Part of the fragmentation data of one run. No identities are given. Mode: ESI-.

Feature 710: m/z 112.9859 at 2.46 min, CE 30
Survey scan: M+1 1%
57.951 | 100
79.560 | 93

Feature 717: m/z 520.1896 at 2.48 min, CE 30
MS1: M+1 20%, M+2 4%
58.286 | 1
61.373 | 1
61.988 | 100
67.894 | 11
83.755 | 1
97.436 | 3
97.442 | 4
112.023 | 1
219.514 | 1
250.581 | 1

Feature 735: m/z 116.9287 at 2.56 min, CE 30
52.312 | 81
56.779 | 84
57.446 | 80
59.902 | 91
70.624 | 100
70.628 | 98

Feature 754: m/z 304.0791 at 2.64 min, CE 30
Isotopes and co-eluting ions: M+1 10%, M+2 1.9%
61.988 | 100
159.046 | 1

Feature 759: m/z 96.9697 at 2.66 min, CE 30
70.963 | 1
78.959 | 100
79.957 | 3
96.969 | 18

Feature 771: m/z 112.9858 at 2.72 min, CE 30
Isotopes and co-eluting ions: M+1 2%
54.095 | 88
68.859 | 100
94.642 | 79
102.109 | 77

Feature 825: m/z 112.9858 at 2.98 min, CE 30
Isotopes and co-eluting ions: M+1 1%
57.314 | 63
57.317 | 66
65.952 | 70
68.076 | 100

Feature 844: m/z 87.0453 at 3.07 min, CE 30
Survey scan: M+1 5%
64.300 | 16
67.002 | 12
70.387 | 14
87.045 | 100

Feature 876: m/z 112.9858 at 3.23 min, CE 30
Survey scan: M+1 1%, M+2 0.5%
51.298 | 90
52.795 | 98
68.735 | 96
72.684 | 93
74.813 | 98
80.289 | 99
85.997 | 97
106.628 | 100

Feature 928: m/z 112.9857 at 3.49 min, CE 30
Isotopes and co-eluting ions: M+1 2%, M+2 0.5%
69.279 | 85
76.276 | 100
87.893 | 80
96.951 | 80

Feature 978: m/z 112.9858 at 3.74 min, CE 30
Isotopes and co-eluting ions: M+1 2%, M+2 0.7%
52.140 | 81
56.252 | 78
87.817 | 75
94.721 | 100

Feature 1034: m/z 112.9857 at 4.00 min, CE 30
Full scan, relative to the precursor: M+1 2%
55.161 | 100
60.808 | 82

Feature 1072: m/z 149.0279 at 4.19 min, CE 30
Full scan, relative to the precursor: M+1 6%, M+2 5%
101.024 | 31
149.027 | 100

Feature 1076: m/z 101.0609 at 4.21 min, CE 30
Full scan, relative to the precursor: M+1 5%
94.925 | 100

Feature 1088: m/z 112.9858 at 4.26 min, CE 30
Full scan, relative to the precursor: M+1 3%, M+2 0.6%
52.678 | 60
56.640 | 62
57.216 | 68
73.828 | 63
79.360 | 72
97.439 | 100
100.944 | 68
107.675 | 61

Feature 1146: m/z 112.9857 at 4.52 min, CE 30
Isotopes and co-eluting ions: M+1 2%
62.344 | 92
65.430 | 100
80.727 | 86

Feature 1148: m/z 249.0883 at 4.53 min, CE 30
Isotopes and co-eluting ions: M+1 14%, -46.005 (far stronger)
55.006 | 47
66.918 | 38
203.083 | 100
216.924 | 43

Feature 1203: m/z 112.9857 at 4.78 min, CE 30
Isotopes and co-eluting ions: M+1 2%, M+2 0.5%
57.918 | 30
68.918 | 100
68.921 | 45
69.790 | 34
78.467 | 33
84.615 | 30
97.436 | 47
97.442 | 44
102.405 | 38
107.834 | 35

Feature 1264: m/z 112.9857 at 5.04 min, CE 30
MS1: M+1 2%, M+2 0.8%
54.451 | 89
62.789 | 90
63.822 | 83
73.863 | 78
83.382 | 76
97.439 | 100

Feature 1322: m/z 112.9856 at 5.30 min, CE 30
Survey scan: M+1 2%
60.340 | 73
65.020 | 78
66.621 | 87
79.207 | 80
92.902 | 100

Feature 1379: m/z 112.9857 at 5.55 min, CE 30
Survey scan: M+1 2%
99.931 | 90
106.256 | 100

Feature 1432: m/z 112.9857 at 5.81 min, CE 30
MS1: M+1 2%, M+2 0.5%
57.757 | 86
71.322 | 100

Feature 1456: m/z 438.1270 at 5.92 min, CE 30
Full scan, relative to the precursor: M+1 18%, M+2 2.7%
61.988 | 100
68.241 | 1
68.245 | 3
97.439 | 2

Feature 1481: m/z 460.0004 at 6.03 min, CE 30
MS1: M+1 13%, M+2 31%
61.988 | 100
68.000 | 2
68.005 | 4
68.010 | 2
68.013 | 2
68.016 | 1
460.002 | 2

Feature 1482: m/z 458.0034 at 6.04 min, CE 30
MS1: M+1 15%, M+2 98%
61.988 | 100
458.000 | 2

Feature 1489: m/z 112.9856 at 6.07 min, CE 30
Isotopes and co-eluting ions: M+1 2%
63.885 | 20
68.048 | 49
68.052 | 100
75.984 | 18
98.972 | 21

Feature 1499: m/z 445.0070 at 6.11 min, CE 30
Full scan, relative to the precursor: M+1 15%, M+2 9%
67.067 | 6
68.036 | 26
68.041 | 12
68.045 | 7
96.959 | 7
124.839 | 6
149.957 | 5
241.279 | 6
361.031 | 11
399.002 | 100
418.305 | 7

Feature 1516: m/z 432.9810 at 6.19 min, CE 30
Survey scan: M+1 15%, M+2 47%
61.988 | 14
66.031 | 6
68.064 | 13
68.068 | 41
221.116 | 7
279.113 | 8
395.008 | 22
397.003 | 79
432.981 | 100

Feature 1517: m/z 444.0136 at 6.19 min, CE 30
61.988 | 8
74.997 | 5
121.061 | 4
140.928 | 5
159.949 | 5
286.089 | 5
328.070 | 5
361.030 | 8
363.028 | 7
397.004 | 11
398.007 | 100
399.001 | 90

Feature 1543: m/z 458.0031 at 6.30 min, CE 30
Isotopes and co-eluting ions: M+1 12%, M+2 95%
61.988 | 100
68.008 | 7
458.003 | 3

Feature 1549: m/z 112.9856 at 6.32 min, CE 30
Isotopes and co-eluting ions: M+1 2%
61.275 | 100
77.666 | 100
81.083 | 95

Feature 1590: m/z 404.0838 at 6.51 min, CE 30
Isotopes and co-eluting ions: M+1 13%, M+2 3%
61.988 | 100
341.088 | 1
404.088 | 2

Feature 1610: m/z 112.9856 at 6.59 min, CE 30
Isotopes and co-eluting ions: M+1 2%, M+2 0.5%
69.610 | 100
97.439 | 87

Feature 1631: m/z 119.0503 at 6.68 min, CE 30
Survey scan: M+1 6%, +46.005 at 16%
87.984 | 100

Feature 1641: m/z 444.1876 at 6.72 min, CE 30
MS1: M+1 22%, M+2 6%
61.988 | 100
444.185 | 4

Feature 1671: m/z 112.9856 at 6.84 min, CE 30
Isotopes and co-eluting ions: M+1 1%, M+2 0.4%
57.712 | 42
60.074 | 42
68.492 | 76
68.495 | 92
70.228 | 40
97.440 | 100
100.420 | 35

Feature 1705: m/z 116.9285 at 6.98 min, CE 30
65.383 | 91
71.765 | 100
78.330 | 92
105.651 | 89
108.828 | 84

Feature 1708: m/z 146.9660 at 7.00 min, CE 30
53.070 | 5
61.988 | 100
102.949 | 23

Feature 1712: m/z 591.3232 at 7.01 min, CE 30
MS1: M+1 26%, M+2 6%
98.000 | 87
288.061 | 100
488.748 | 93
555.369 | 95

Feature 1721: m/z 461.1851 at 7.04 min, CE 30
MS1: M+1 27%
61.988 | 2
94.127 | 1
95.121 | 1
96.960 | 35
180.157 | 1
258.293 | 1
295.119 | 1
461.185 | 100

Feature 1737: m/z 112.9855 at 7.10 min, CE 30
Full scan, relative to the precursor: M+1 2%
61.683 | 97
84.105 | 90
104.443 | 100

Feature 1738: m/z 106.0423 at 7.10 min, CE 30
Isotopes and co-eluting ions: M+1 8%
54.616 | 100
62.629 | 99
66.645 | 91
98.517 | 99

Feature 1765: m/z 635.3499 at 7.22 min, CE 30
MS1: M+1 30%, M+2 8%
61.988 | 100
69.084 | 41
89.112 | 45
186.050 | 41
562.660 | 53

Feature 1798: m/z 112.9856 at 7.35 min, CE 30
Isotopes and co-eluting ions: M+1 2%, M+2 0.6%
56.029 | 21
68.186 | 100
97.437 | 38
97.443 | 28

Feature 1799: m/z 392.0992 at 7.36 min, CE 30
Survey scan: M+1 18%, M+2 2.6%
61.988 | 100
210.078 | 2
329.103 | 2

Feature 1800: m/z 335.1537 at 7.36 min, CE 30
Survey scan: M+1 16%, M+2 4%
61.988 | 1
96.960 | 1
300.123 | 2
314.166 | 1
335.153 | 100

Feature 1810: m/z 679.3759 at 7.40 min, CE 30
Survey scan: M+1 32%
59.891 | 38
61.988 | 100
79.098 | 32
96.113 | 38
156.049 | 39
222.956 | 39

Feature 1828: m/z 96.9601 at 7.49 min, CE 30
61.965 | 2
70.078 | 3
78.959 | 100
96.960 | 58

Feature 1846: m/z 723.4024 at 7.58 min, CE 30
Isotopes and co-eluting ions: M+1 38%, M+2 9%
61.988 | 100
65.051 | 19
92.928 | 18
134.909 | 22
191.991 | 19
272.122 | 24

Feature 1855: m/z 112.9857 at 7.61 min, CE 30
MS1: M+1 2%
57.109 | 89
62.076 | 98
62.151 | 80
73.016 | 89
75.421 | 83
88.122 | 100
103.258 | 83
107.728 | 87

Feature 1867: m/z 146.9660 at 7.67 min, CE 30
61.988 | 100
87.925 | 11
102.949 | 21
113.907 | 4

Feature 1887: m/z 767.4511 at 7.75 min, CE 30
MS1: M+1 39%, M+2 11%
61.524 | 15
61.988 | 44
82.736 | 15
97.438 | 100
151.022 | 19
155.583 | 16
369.920 | 20

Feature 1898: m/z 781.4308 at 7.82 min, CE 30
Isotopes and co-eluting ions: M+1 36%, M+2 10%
168.077 | 51
256.781 | 60
741.839 | 59
772.377 | 100

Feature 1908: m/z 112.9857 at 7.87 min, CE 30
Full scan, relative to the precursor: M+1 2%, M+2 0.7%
54.235 | 44
69.283 | 100
69.286 | 42
83.451 | 43
95.174 | 44
97.438 | 48

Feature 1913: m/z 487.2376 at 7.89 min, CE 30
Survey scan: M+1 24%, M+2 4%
67.943 | 1
67.947 | 5
104.996 | 1
425.295 | 1
487.237 | 100

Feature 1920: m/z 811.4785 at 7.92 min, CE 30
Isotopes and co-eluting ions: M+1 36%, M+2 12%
61.988 | 100
69.053 | 58
69.056 | 74
150.002 | 30
271.179 | 36
395.105 | 37
442.968 | 31
488.882 | 46

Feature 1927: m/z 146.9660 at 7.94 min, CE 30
55.799 | 4
61.988 | 100
87.925 | 9
102.949 | 22

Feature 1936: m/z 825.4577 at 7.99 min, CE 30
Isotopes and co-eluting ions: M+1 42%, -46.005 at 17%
62.107 | 19
73.557 | 21
84.302 | 18
97.437 | 100
97.444 | 39
127.487 | 21
188.564 | 20
233.413 | 22
532.171 | 23

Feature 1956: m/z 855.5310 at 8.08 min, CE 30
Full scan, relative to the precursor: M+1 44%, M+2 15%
61.988 | 100
126.979 | 44
162.160 | 57
222.993 | 54
423.195 | 56
501.552 | 57
772.467 | 75

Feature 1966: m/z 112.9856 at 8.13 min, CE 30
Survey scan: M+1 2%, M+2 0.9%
50.572 | 18
63.193 | 18
68.300 | 100
84.430 | 17
85.300 | 17
97.438 | 51
98.984 | 18
107.491 | 17

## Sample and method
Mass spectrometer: Thermo Scientific Q Exactive Plus
